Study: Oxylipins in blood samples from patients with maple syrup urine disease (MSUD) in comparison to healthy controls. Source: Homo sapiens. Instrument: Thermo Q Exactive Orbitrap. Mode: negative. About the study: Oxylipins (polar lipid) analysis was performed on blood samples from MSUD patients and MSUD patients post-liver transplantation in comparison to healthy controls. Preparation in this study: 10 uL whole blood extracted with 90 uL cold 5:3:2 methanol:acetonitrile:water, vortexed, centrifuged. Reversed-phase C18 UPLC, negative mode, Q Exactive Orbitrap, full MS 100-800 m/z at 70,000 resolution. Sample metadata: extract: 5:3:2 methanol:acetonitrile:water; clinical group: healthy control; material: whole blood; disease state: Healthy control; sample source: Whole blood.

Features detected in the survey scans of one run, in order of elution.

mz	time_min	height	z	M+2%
164.956	4.73	7.0e4	-	-
438.216	4.73	6.2e4	-	-
257.176	4.73	6.1e4	-	-
542.250	4.73	4.7e4	-	-
270.216	4.73	4.5e4	-	-
392.257	4.74	1.9e5	1	-
271.228	4.74	1.7e5	-	-
248.960	4.74	1.0e5	-	-
347.259	4.74	9.4e4	-	-
316.948	4.74	6.1e4	-	-
309.280	4.74	5.4e4	-	-
102.955	4.74	4.6e4	-	-
594.282	4.74	2.8e5	-	-
498.380	4.74	9.5e4	1	-
663.277	4.74	8.0e4	-	-
662.270	4.74	5.0e4	-	-
555.273	4.74	5.0e4	-	-
235.170	4.75	2.2e5	1	-
505.354	4.75	1.8e5	1	-
284.223	4.75	1.6e5	-	-
694.395	4.75	7.4e4	1	-
259.191	4.75	7.3e4	-	-
552.273	4.75	5.2e4	-	-
664.383	4.75	4.5e4	-	-
507.273	4.76	4.5e4	-	-
598.290	4.77	1.7e5	-	-
744.294	4.77	9.3e4	-	-
499.308	4.77	5.8e4	-	-
600.287	4.77	4.6e4	-	-
688.260	4.77	4.6e4	-	-
680.379	4.77	4.6e4	-	-
676.306	4.77	4.5e5	1	8
255.233	4.77	4.1e5	1	-
461.328	4.77	2.3e5	1	-
670.289	4.77	2.0e5	1	-
339.291	4.77	1.5e5	1	-
584.357	4.77	1.2e5	1	-
135.084	4.77	8.5e4	-	-
660.287	4.77	6.7e4	-	-
722.299	4.77	6.6e4	1	-
495.747	4.77	6.6e4	2	-
557.320	4.77	4.9e4	-	-
549.379	4.77	4.3e4	-	-
415.322	4.78	3.9e5	1	-
592.297	4.78	3.1e5	1	-
269.212	4.78	2.7e5	-	-
211.170	4.78	2.6e5	1	-
654.310	4.78	2.3e5	1	23
523.364	4.78	2.2e5	1	-
612.261	4.78	2.2e5	1	12
502.295	4.78	1.9e5	1	-
624.292	4.78	8.1e4	-	-
738.277	4.78	7.2e4	1	-
541.291	4.78	5.8e4	-	-
447.064	4.78	1.0e5	1	-
599.292	4.78	5.4e4	-	-
530.325	4.80	1.8e5	1	-
704.326	4.80	4.6e4	-	-
580.318	4.80	2.1e5	1	37
239.059	4.80	2.0e5	-	-
325.217	4.80	1.4e5	1	-
243.196	4.80	1.3e5	-	-
751.434	4.80	1.1e5	1	-
726.322	4.80	9.3e4	1	-
249.186	4.80	7.9e4	-	-
642.313	4.80	7.1e4	-	-
464.279	4.80	6.2e4	-	-
645.305	4.80	6.0e4	-	-
614.347	4.81	4.2e5	1	-
531.273	4.81	1.4e5	1	-
443.349	4.81	9.6e4	-	-
653.325	4.81	7.0e4	-	-
408.252	4.81	5.3e4	-	-
694.503	4.81	4.6e4	-	-
528.273	4.82	3.5e5	1	-
479.338	4.82	2.0e5	1	-
546.284	4.82	1.5e5	1	-
386.237	4.82	8.0e4	-	-
323.190	4.82	3.0e5	1	-
537.416	4.82	1.5e5	1	-
335.145	4.82	6.8e4	-	-
267.158	4.83	3.0e5	1	-
307.213	4.83	2.9e5	1	-
608.357	4.83	2.5e5	1	-
180.972	4.83	1.0e5	-	-
329.129	4.83	8.9e4	-	-
594.341	4.83	8.4e4	1	-
313.151	4.83	8.0e4	-	-
681.356	4.83	6.5e4	1	-
580.340	4.83	1.9e5	1	-
335.190	4.83	1.6e5	1	48
550.352	4.83	1.3e5	1	-
293.212	4.83	1.1e5	1	-
392.257	4.83	6.6e4	-	-
200.858	4.83	5.3e4	-	-
623.164	4.84	9.1e4	1	58
406.273	4.84	5.9e4	-	-
519.369	4.84	4.8e4	-	-
455.239	4.85	4.6e4	-	-
299.259	4.85	3.7e5	1	-
